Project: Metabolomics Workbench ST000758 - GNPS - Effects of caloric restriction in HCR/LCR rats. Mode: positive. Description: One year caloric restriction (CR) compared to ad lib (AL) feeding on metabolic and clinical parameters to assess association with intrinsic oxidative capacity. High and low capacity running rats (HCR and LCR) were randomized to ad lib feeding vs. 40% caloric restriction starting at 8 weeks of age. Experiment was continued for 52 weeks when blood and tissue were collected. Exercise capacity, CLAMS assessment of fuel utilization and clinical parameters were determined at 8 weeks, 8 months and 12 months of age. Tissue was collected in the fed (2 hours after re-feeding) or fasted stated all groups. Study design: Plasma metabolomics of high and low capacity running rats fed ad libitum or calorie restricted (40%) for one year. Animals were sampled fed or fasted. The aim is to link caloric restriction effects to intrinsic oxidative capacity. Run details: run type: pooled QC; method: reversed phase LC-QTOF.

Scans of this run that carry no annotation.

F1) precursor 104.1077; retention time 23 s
mz, I(rel)
58.063, 83
59.073, 2
59.079, 2
60.080, 100

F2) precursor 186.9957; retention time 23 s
mz, I(rel)
104.993, 100
112.896, 63
186.995, 26

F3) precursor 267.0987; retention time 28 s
mz, I(rel)
98.980, 4
98.984, 7
267.100, 100

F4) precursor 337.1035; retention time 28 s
mz, I(rel)
94.928, 4
96.929, 5
112.897, 9
136.939, 5
136.977, 5
140.934, 1
176.869, 4
176.878, 8
178.877, 10
254.918, 8
279.088, 7
301.211, 7
337.105, 100

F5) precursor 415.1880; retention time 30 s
mz, I(rel)
136.940, 11
218.944, 7
234.925, 4
267.174, 2
302.983, 1
316.928, 7
317.099, 1
354.916, 1
354.938, 17
355.068, 4
355.125, 2
362.200, 2
370.815, 1
415.188, 100

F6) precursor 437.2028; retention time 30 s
mz, I(rel)
59.066, 2
176.878, 3
180.964, 5
181.082, 6
214.956, 5
252.915, 5
256.964, 56
265.102, 14
274.974, 28
278.952, 24
294.969, 16
295.015, 5
316.982, 11
317.021, 4
335.031, 4
350.896, 10
350.926, 6
377.008, 16
377.187, 4
392.944, 40
419.144, 4
437.203, 100

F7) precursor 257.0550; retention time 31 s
mz, I(rel)
54.988, 28
91.059, 25
98.978, 28
105.035, 17
106.036, 21
115.057, 26
121.104, 13
131.086, 8
141.070, 4
144.061, 3
154.934, 18
155.103, 6
159.080, 77
163.074, 30
164.078, 42
172.941, 16
196.954, 100
197.164, 15
221.163, 14
240.129, 19
240.153, 7
240.191, 4

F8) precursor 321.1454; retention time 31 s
mz, I(rel)
80.953, 13
149.026, 35
172.987, 38
303.117, 100
303.238, 25

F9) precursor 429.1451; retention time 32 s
mz, I(rel)
224.174, 2
309.120, 2
325.022, 14
327.160, 7
369.074, 11
369.131, 7
369.200, 15
383.331, 1
387.085, 4
429.143, 100

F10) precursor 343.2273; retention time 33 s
mz, I(rel)
91.064, 8
93.086, 11
98.982, 21
116.890, 12
141.068, 10
143.085, 36
147.086, 7
157.095, 21
159.116, 18
162.987, 15
163.085, 7
167.082, 18
169.098, 15
193.102, 8
195.120, 4
227.149, 4
227.179, 33
240.231, 46
307.227, 10
325.220, 100
325.275, 5
326.129, 46

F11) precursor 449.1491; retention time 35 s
mz, I(rel)
112.896, 80
393.079, 100

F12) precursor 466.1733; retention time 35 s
mz, I(rel)
337.021, 78
393.086, 100
449.097, 8
449.143, 60
449.170, 21
